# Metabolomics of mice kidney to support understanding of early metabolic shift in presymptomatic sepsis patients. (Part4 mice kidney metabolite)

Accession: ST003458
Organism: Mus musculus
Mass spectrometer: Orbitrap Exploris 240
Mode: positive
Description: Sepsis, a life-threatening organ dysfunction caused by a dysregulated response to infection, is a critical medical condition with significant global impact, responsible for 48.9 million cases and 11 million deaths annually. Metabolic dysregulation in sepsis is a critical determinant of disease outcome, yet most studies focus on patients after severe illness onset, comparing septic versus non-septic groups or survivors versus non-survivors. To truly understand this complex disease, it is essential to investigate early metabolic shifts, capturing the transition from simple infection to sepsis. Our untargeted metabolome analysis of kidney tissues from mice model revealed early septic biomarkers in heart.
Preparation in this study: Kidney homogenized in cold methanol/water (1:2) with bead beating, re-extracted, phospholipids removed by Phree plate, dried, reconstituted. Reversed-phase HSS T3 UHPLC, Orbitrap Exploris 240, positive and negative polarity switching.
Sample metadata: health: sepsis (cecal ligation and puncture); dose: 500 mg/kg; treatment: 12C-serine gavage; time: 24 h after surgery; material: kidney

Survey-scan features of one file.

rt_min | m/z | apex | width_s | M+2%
5.33 | 361.245 | 4.2e5 | 3 | -
5.33 | 430.278 | 3.6e5 | 3 | -
5.34 | 501.231 | 1.2e6 | 3 | -
5.34 | 192.138 | 8.9e5 | 5 | -
5.34 | 302.196 | 8.5e5 | 3 | -
5.34 | 480.282 | 4.1e5 | 3 | -
5.34 | 451.267 | 3.7e5 | 3 | -
5.34 | 277.164 | 3.3e5 | 3 | -
5.35 | 345.225 | 5.5e5 | 3 | -
5.35 | 323.039 | 4.9e5 | 3 | -
5.35 | 359.229 | 4.8e5 | 3 | -
5.35 | 297.108 | 4.5e5 | 3 | -
5.35 | 417.198 | 3.5e5 | 3 | -
5.35 | 373.256 | 3.4e5 | 3 | -
5.35 | 292.133 | 2.8e5 | 3 | -
5.36 | 294.145 | 2.1e6 | 3 | -
5.36 | 235.658 | 2.0e6 | 3 | -
5.36 | 201.123 | 1.6e6 | 3 | -
5.36 | 279.134 | 1.1e6 | 3 | -
5.36 | 470.309 | 8.9e5 | 3 | -
5.36 | 204.087 | 6.2e5 | 3 | -
5.36 | 186.076 | 5.8e5 | 3 | -
5.36 | 311.124 | 4.5e5 | 3 | -
5.36 | 462.159 | 4.2e5 | 3 | -
5.36 | 267.643 | 4.0e5 | 3 | -
5.36 | 130.086 | 3.9e5 | 4 | -
5.36 | 581.252 | 3.8e5 | 3 | -
5.36 | 226.069 | 3.4e5 | 3 | -
5.36 | 293.113 | 3.4e5 | 3 | -
5.37 | 440.176 | 2.1e6 | 3 | -
5.37 | 441.251 | 1.7e6 | 3 | -
5.37 | 421.193 | 1.2e6 | 3 | -
5.37 | 352.198 | 1.2e6 | 3 | -
5.37 | 239.132 | 1.2e6 | 2 | -
5.37 | 477.257 | 1.0e6 | 3 | -
5.37 | 276.181 | 8.5e5 | 3 | -
5.37 | 271.165 | 5.5e5 | 3 | -
5.37 | 321.706 | 5.2e5 | 3 | -
5.37 | 443.175 | 5.1e5 | 3 | -
5.37 | 388.182 | 4.9e5 | 3 | -
5.37 | 477.278 | 4.0e5 | 3 | -
5.37 | 393.137 | 3.0e5 | 3 | -
5.38 | 303.145 | 1.4e6 | 3 | -
5.38 | 234.074 | 1.1e6 | 3 | -
5.38 | 377.128 | 8.1e5 | 3 | -
5.38 | 136.062 | 6.6e5 | 3 | -
5.38 | 183.076 | 5.9e5 | 3 | -
5.38 | 115.075 | 4.1e5 | 3 | -
5.38 | 410.725 | 3.4e5 | 3 | -
5.38 | 137.060 | 3.4e5 | 3 | -
5.38 | 155.070 | 3.1e5 | 3 | -
5.38 | 194.081 | 3.1e5 | 3 | -
5.38 | 250.144 | 2.6e5 | 6 | -
5.39 | 81.033 | 1.3e6 | 3 | -
5.39 | 337.080 | 1.2e6 | 3 | -
5.39 | 150.055 | 1.1e6 | 3 | -
5.39 | 151.061 | 1.0e6 | 2 | -
5.39 | 289.176 | 6.2e5 | 3 | -
5.39 | 331.234 | 5.1e5 | 3 | -
5.39 | 332.171 | 4.7e5 | 5 | -
5.39 | 182.081 | 3.4e5 | 3 | -
5.39 | 283.104 | 3.3e5 | 3 | -
5.39 | 403.219 | 3.3e5 | 3 | -
5.39 | 272.160 | 3.0e5 | 3 | -
5.39 | 230.139 | 3.0e5 | 3 | -
5.40 | 375.235 | 6.0e5 | 3 | -
5.40 | 633.321 | 4.3e5 | 3 | -
5.40 | 459.252 | 4.0e5 | 3 | -
5.40 | 494.120 | 3.6e5 | 3 | -
5.40 | 536.191 | 3.5e5 | 3 | -
5.40 | 584.297 | 3.1e5 | 3 | -
5.40 | 359.265 | 3.1e5 | 3 | -
5.40 | 424.212 | 2.6e5 | 3 | -
5.42 | 285.083 | 1.4e6 | 3 | -
5.42 | 307.065 | 1.1e6 | 3 | -
5.42 | 445.770 | 5.3e5 | 3 | -
5.42 | 411.745 | 4.4e5 | 3 | -
5.42 | 199.108 | 4.2e5 | 3 | -
5.42 | 514.262 | 4.0e5 | 3 | -
5.42 | 407.229 | 3.8e5 | 5 | -
5.42 | 344.224 | 2.7e5 | 3 | -
5.43 | 71.049 | 9.3e5 | 3 | -
5.43 | 128.071 | 5.7e5 | 3 | -
5.43 | 326.146 | 4.4e5 | 3 | -
5.43 | 372.687 | 4.0e5 | 3 | -
5.43 | 278.117 | 3.3e5 | 3 | -
5.43 | 629.860 | 3.1e5 | 3 | -
5.44 | 260.160 | 1.8e6 | 3 | -
5.44 | 235.111 | 8.6e5 | 3 | -
5.44 | 467.741 | 4.6e5 | 3 | -
5.44 | 391.896 | 3.1e5 | 3 | -
5.44 | 246.006 | 2.7e5 | 3 | -
5.45 | 334.186 | 1.2e6 | 3 | -
5.45 | 104.053 | 9.4e5 | 3 | -
5.45 | 373.256 | 8.6e5 | 3 | -
5.45 | 241.118 | 5.1e5 | 3 | -
5.45 | 320.097 | 4.1e5 | 3 | -
5.45 | 434.118 | 3.4e5 | 3 | -
5.45 | 416.262 | 2.9e5 | 3 | -
5.46 | 147.047 | 9.9e5 | 3 | -
5.46 | 136.062 | 4.9e5 | 3 | -
5.46 | 445.277 | 4.4e5 | 3 | -
5.46 | 318.202 | 3.9e5 | 4 | -
5.46 | 430.217 | 3.8e5 | 3 | -
5.47 | 551.319 | 9.2e5 | 3 | -
5.47 | 281.113 | 5.8e5 | 3 | -
5.47 | 265.195 | 4.9e5 | 3 | -
5.47 | 465.293 | 3.9e5 | 3 | -
5.47 | 189.073 | 3.5e5 | 16 | -
5.47 | 298.150 | 3.5e5 | 4 | -
5.47 | 247.129 | 3.2e5 | 3 | -
5.47 | 144.138 | 2.7e5 | 3 | -
5.48 | 414.264 | 1.0e6 | 3 | -
5.48 | 361.198 | 7.7e5 | 3 | -
5.48 | 340.198 | 6.4e5 | 3 | -
5.48 | 188.092 | 5.4e5 | 3 | -
5.48 | 308.698 | 2.5e5 | 3 | -
5.49 | 501.719 | 9.1e5 | 3 | -
5.49 | 252.159 | 6.4e5 | 6 | -
5.49 | 332.170 | 3.9e5 | 3 | -
5.49 | 300.101 | 3.5e5 | 3 | -
5.49 | 393.224 | 3.2e5 | 3 | -
5.49 | 239.149 | 2.5e5 | 3 | -
5.51 | 320.174 | 8.0e5 | 3 | -
5.51 | 267.098 | 8.0e5 | 3 | -
5.51 | 288.192 | 6.6e5 | 3 | -
5.51 | 274.140 | 4.3e5 | 3 | -
5.51 | 310.140 | 4.0e5 | 3 | -
5.51 | 158.100 | 3.8e5 | 5 | -
5.51 | 433.751 | 3.2e5 | 3 | -
5.51 | 309.691 | 2.9e5 | 2 | -
5.51 | 304.176 | 2.8e5 | 4 | -
5.52 | 219.134 | 1.1e6 | 3 | -
5.52 | 354.115 | 9.0e5 | 3 | -
5.52 | 137.087 | 8.2e5 | 3 | -
5.52 | 543.799 | 5.1e5 | 3 | -
5.52 | 430.277 | 5.1e5 | 3 | -
5.52 | 138.093 | 3.7e5 | 3 | -
5.52 | 434.280 | 3.3e5 | 3 | -
5.52 | 439.241 | 3.3e5 | 3 | -
5.52 | 362.192 | 2.9e5 | 3 | -
5.52 | 370.209 | 2.9e5 | 3 | -
5.52 | 241.116 | 2.7e5 | 3 | -
5.52 | 303.166 | 2.6e5 | 3 | -
5.52 | 325.148 | 2.6e5 | 3 | -
5.53 | 157.110 | 2.0e6 | 3 | 4
5.53 | 574.314 | 1.3e6 | 3 | -
5.53 | 232.118 | 1.2e6 | 3 | -
5.53 | 231.134 | 1.2e6 | 3 | -
5.53 | 274.061 | 1.1e6 | 3 | -
5.53 | 156.104 | 9.4e5 | 3 | -
5.53 | 401.185 | 8.6e5 | 3 | -
5.53 | 416.227 | 8.5e5 | 3 | -
5.53 | 347.266 | 6.7e5 | 3 | -
5.53 | 126.118 | 6.6e5 | 3 | -
5.53 | 387.271 | 4.7e5 | 3 | -
5.53 | 175.134 | 4.6e5 | 3 | -
5.53 | 243.097 | 4.3e5 | 3 | -
5.53 | 254.100 | 3.5e5 | 3 | -
5.53 | 109.092 | 2.9e5 | 3 | -
5.54 | 360.214 | 1.7e6 | 3 | -
5.54 | 104.053 | 1.3e6 | 2 | -
5.54 | 521.252 | 1.0e6 | 3 | -
5.54 | 567.877 | 6.2e5 | 3 | -
5.54 | 232.154 | 6.0e5 | 3 | -
5.54 | 276.155 | 5.4e5 | 3 | -
5.54 | 377.203 | 4.8e5 | 3 | -
5.54 | 298.115 | 4.5e5 | 3 | -
5.54 | 298.137 | 3.4e5 | 3 | -
5.55 | 334.186 | 2.2e6 | 3 | -
5.55 | 251.106 | 1.4e6 | 3 | -
5.55 | 307.708 | 1.1e6 | 3 | -
5.55 | 163.097 | 1.0e6 | 3 | -
5.55 | 191.091 | 6.2e5 | 3 | -
5.55 | 290.171 | 4.5e5 | 5 | -
5.55 | 599.195 | 3.5e5 | 5 | -
5.55 | 290.160 | 3.3e5 | 6 | -
5.56 | 231.084 | 1.4e6 | 3 | -
5.56 | 227.139 | 1.4e6 | 3 | -
5.56 | 393.169 | 9.6e5 | 3 | -
5.56 | 134.081 | 5.2e5 | 3 | -
5.56 | 171.113 | 4.7e5 | 3 | -
5.56 | 331.234 | 4.6e5 | 3 | -
5.56 | 421.256 | 4.6e5 | 3 | -
5.56 | 368.145 | 4.0e5 | 3 | -
5.56 | 474.304 | 3.0e5 | 3 | -
5.56 | 389.253 | 3.0e5 | 3 | -
5.56 | 389.237 | 2.7e5 | 3 | -
5.57 | 149.060 | 2.2e6 | 3 | -
5.57 | 353.171 | 1.9e6 | 3 | -
5.57 | 418.266 | 1.6e6 | 3 | -
5.57 | 113.060 | 1.5e6 | 3 | -
5.57 | 550.164 | 1.3e6 | 3 | -
5.57 | 131.049 | 1.2e6 | 3 | -
5.57 | 76.039 | 1.2e6 | 3 | -
5.57 | 266.011 | 1.1e6 | 3 | -
5.57 | 142.086 | 1.0e6 | 3 | -
5.57 | 385.085 | 8.5e5 | 3 | -
5.57 | 375.224 | 7.5e5 | 3 | -
5.57 | 103.054 | 6.4e5 | 3 | -
5.57 | 226.048 | 5.0e5 | 3 | -
5.57 | 347.193 | 5.0e5 | 3 | -
5.57 | 317.182 | 4.4e5 | 3 | -
5.57 | 434.240 | 4.4e5 | 3 | -
5.57 | 407.090 | 4.1e5 | 2 | -
5.57 | 487.257 | 3.7e5 | 3 | -
5.57 | 331.165 | 3.2e5 | 3 | -
5.57 | 107.049 | 2.5e5 | 3 | -
5.58 | 272.106 | 2.1e6 | 3 | -
5.58 | 298.150 | 1.3e6 | 3 | -
5.58 | 303.105 | 1.2e6 | 3 | -
5.58 | 446.202 | 1.1e6 | 3 | -
5.58 | 263.113 | 6.6e5 | 3 | -
5.58 | 87.080 | 6.2e5 | 3 | -
5.58 | 502.324 | 4.8e5 | 3 | -
5.58 | 247.111 | 4.8e5 | 18 | -
5.58 | 71.049 | 4.5e5 | 3 | -
5.58 | 245.102 | 4.2e5 | 4 | -
5.58 | 349.154 | 3.3e5 | 3 | -
5.59 | 326.110 | 1.7e6 | 3 | -
5.59 | 194.067 | 1.6e6 | 3 | -
5.59 | 158.081 | 1.2e6 | 3 | -
5.59 | 418.753 | 8.4e5 | 3 | -
5.59 | 246.145 | 5.4e5 | 5 | -
5.59 | 140.071 | 5.4e5 | 3 | -
5.59 | 384.772 | 5.1e5 | 3 | -
5.59 | 228.116 | 4.4e5 | 3 | -
5.59 | 271.109 | 4.2e5 | 3 | -
5.59 | 150.058 | 4.1e5 | 3 | -
5.59 | 361.245 | 3.9e5 | 3 | -
5.59 | 361.208 | 3.3e5 | 3 | -
5.59 | 159.029 | 3.1e5 | 3 | -
5.59 | 410.192 | 2.7e5 | 3 | -
5.60 | 643.391 | 1.7e6 | 3 | -
5.60 | 542.330 | 1.0e6 | 3 | -
5.60 | 417.246 | 8.4e5 | 3 | -
5.60 | 429.264 | 7.2e5 | 3 | -
5.60 | 232.118 | 4.8e5 | 4 | -
5.60 | 176.092 | 4.6e5 | 3 | -
5.60 | 608.320 | 4.6e5 | 3 | -
5.60 | 300.217 | 4.5e5 | 3 | -
5.60 | 242.096 | 4.2e5 | 4 | -
5.60 | 144.066 | 4.1e5 | 3 | -
5.60 | 555.307 | 3.7e5 | 3 | -
5.60 | 348.092 | 3.6e5 | 3 | -
5.60 | 230.102 | 2.8e5 | 3 | -
5.60 | 322.681 | 2.6e5 | 3 | -
5.62 | 288.192 | 8.0e5 | 3 | -
5.62 | 487.324 | 5.5e5 | 3 | -
5.62 | 180.102 | 3.6e5 | 3 | -
5.62 | 345.225 | 2.8e5 | 2 | -
5.62 | 359.104 | 2.6e5 | 3 | -
5.63 | 485.359 | 2.2e6 | 3 | -
5.63 | 260.161 | 1.8e6 | 3 | -
5.63 | 631.792 | 8.4e5 | 3 | -
5.63 | 242.150 | 4.4e5 | 3 | -
5.63 | 409.245 | 4.4e5 | 5 | -
5.63 | 466.753 | 4.1e5 | 3 | -
5.63 | 282.142 | 3.7e5 | 4 | -
5.63 | 517.767 | 3.1e5 | 2 | -
5.63 | 416.263 | 2.5e5 | 3 | -
5.64 | 302.219 | 1.9e6 | 3 | -
5.64 | 316.212 | 1.4e6 | 3 | -
5.64 | 283.129 | 8.9e5 | 3 | -
5.64 | 132.102 | 4.8e5 | 7 | -
5.64 | 225.121 | 3.4e5 | 3 | -
5.64 | 512.290 | 2.8e5 | 3 | -
5.64 | 157.133 | 2.7e5 | 3 | -
5.64 | 524.272 | 2.7e5 | 3 | -
5.64 | 312.153 | 2.5e5 | 3 | -
5.65 | 275.100 | 1.4e6 | 3 | -
5.65 | 344.685 | 1.1e6 | 3 | -
5.65 | 136.076 | 6.9e5 | 3 | -
5.65 | 399.266 | 5.2e5 | 3 | -
5.65 | 290.171 | 4.8e5 | 3 | -
5.65 | 688.363 | 4.1e5 | 3 | -
5.65 | 320.182 | 3.9e5 | 3 | -
5.65 | 342.164 | 3.3e5 | 3 | -
5.65 | 286.103 | 2.6e5 | 3 | -
5.65 | 308.085 | 2.5e5 | 3 | -
5.66 | 302.196 | 2.1e6 | 3 | -
5.66 | 295.129 | 1.5e6 | 3 | -
5.66 | 432.208 | 9.6e5 | 3 | -
5.66 | 331.234 | 9.5e5 | 3 | -
5.67 | 214.107 | 2.1e6 | 6 | -
5.67 | 272.106 | 1.4e6 | 3 | -
5.67 | 89.060 | 1.3e6 | 3 | -
5.67 | 133.086 | 1.1e6 | 3 | -
5.67 | 398.142 | 9.0e5 | 3 | -
5.67 | 286.176 | 6.8e5 | 3 | -
5.67 | 217.105 | 5.8e5 | 3 | -
5.67 | 303.132 | 5.4e5 | 3 | -
5.67 | 177.112 | 4.9e5 | 3 | -
5.67 | 319.140 | 3.7e5 | 3 | -
5.67 | 665.880 | 3.4e5 | 2 | -
5.67 | 228.116 | 3.2e5 | 3 | -
5.67 | 324.192 | 3.1e5 | 3 | -
5.68 | 334.186 | 2.3e6 | 3 | -
5.68 | 242.096 | 1.7e6 | 3 | -
5.68 | 254.100 | 1.6e6 | 4 | -
5.68 | 232.118 | 9.8e5 | 3 | -
5.68 | 401.287 | 6.9e5 | 3 | -
5.68 | 189.123 | 4.8e5 | 3 | -
5.68 | 173.128 | 3.7e5 | 3 | -
5.68 | 549.781 | 3.3e5 | 3 | -
5.68 | 201.123 | 3.2e5 | 5 | -
5.68 | 241.215 | 2.7e5 | 3 | -
5.68 | 359.240 | 2.6e5 | 3 | -
5.68 | 317.210 | 2.5e5 | 3 | -
5.70 | 375.729 | 1.8e6 | 3 | -
5.70 | 377.146 | 1.3e6 | 3 | -
5.70 | 241.116 | 1.3e6 | 3 | -
5.70 | 324.155 | 1.1e6 | 3 | -
5.70 | 399.185 | 8.3e5 | 3 | -
5.70 | 292.133 | 7.2e5 | 3 | -
5.70 | 377.203 | 6.9e5 | 3 | -
5.70 | 346.137 | 4.1e5 | 3 | -
5.70 | 389.251 | 3.7e5 | 3 | -
5.70 | 399.253 | 3.7e5 | 3 | -
5.70 | 501.315 | 3.3e5 | 3 | -
5.70 | 137.046 | 2.8e5 | 7 | -
5.71 | 100.076 | 5.9e5 | 3 | -
5.71 | 252.158 | 4.4e5 | 3 | -
5.71 | 240.079 | 4.2e5 | 3 | -
5.71 | 529.822 | 4.0e5 | 3 | -
5.71 | 418.907 | 3.7e5 | 3 | -
5.71 | 270.095 | 3.6e5 | 3 | -
5.71 | 480.714 | 3.2e5 | 3 | -
5.72 | 246.097 | 1.1e6 | 3 | -
5.72 | 248.113 | 8.0e5 | 3 | -
5.72 | 268.079 | 6.4e5 | 3 | -
5.72 | 230.102 | 5.5e5 | 3 | -
5.72 | 334.197 | 4.3e5 | 3 | -
5.72 | 318.202 | 3.9e5 | 3 | -
5.72 | 212.091 | 3.4e5 | 5 | -
5.72 | 221.092 | 3.2e5 | 7 | -
5.72 | 817.406 | 2.9e5 | 3 | -
5.72 | 604.219 | 2.8e5 | 3 | -
5.73 | 233.150 | 1.2e6 | 3 | -
5.73 | 72.081 | 1.1e6 | 3 | -
5.73 | 306.197 | 1.1e6 | 3 | -
5.73 | 225.121 | 9.4e5 | 3 | -
5.73 | 571.357 | 9.1e5 | 3 | -
5.73 | 546.794 | 8.7e5 | 3 | -
5.73 | 543.277 | 5.2e5 | 3 | -
5.73 | 371.265 | 5.1e5 | 3 | -
5.73 | 104.071 | 4.5e5 | 3 | -
5.73 | 379.234 | 3.4e5 | 3 | -
5.73 | 515.330 | 2.7e5 | 3 | -
5.73 | 398.221 | 2.7e5 | 3 | -
5.73 | 611.388 | 2.5e5 | 3 | -
5.74 | 161.071 | 1.3e6 | 3 | -
5.74 | 268.127 | 1.0e6 | 3 | -
5.74 | 161.111 | 8.2e5 | 3 | -
5.74 | 229.118 | 5.7e5 | 3 | -
5.74 | 340.198 | 5.3e5 | 3 | -
5.74 | 421.255 | 5.0e5 | 3 | -
5.74 | 317.161 | 3.7e5 | 3 | -
5.74 | 603.799 | 2.6e5 | 3 | -
5.75 | 384.772 | 2.3e6 | 3 | -
5.75 | 373.281 | 2.2e6 | 3 | -
5.75 | 232.118 | 9.7e5 | 3 | -
5.75 | 589.354 | 9.6e5 | 3 | -
5.75 | 380.193 | 6.5e5 | 3 | -
5.75 | 256.850 | 6.0e5 | 3 | -
5.75 | 585.809 | 5.7e5 | 3 | -
5.75 | 198.069 | 5.6e5 | 3 | -
5.75 | 714.488 | 5.5e5 | 3 | -
5.75 | 442.266 | 4.6e5 | 3 | -
5.75 | 190.107 | 3.4e5 | 3 | -
5.75 | 300.202 | 2.7e5 | 3 | -
5.76 | 540.801 | 9.9e5 | 3 | -
5.76 | 474.258 | 7.4e5 | 3 | -
5.76 | 298.129 | 6.7e5 | 3 | -
5.76 | 345.250 | 6.2e5 | 3 | -
5.76 | 256.116 | 5.7e5 | 3 | -
5.76 | 638.800 | 4.1e5 | 3 | -
5.76 | 552.966 | 3.8e5 | 3 | -
5.76 | 505.256 | 3.7e5 | 3 | -
5.76 | 172.097 | 3.5e5 | 3 | -
5.76 | 494.767 | 3.4e5 | 3 | -
5.76 | 558.325 | 3.1e5 | 3 | -
5.76 | 280.118 | 2.6e5 | 3 | -
5.77 | 281.150 | 1.5e6 | 3 | -
5.77 | 430.230 | 1.3e6 | 3 | -
5.77 | 234.134 | 1.2e6 | 3 | -
5.77 | 216.123 | 9.1e5 | 3 | -
5.77 | 279.134 | 9.0e5 | 9 | -
5.77 | 504.282 | 8.5e5 | 4 | -
5.77 | 359.240 | 4.3e5 | 3 | -
5.77 | 304.187 | 3.3e5 | 3 | -
5.77 | 361.245 | 3.2e5 | 3 | -
5.79 | 90.055 | 2.0e6 | 3 | -
5.79 | 423.224 | 7.5e5 | 3 | -
5.79 | 401.287 | 6.2e5 | 3 | -
5.79 | 473.308 | 5.8e5 | 3 | -
5.79 | 302.160 | 4.4e5 | 3 | -
5.79 | 422.246 | 4.1e5 | 3 | -
5.79 | 290.171 | 4.1e5 | 3 | -
5.79 | 521.259 | 3.4e5 | 3 | -
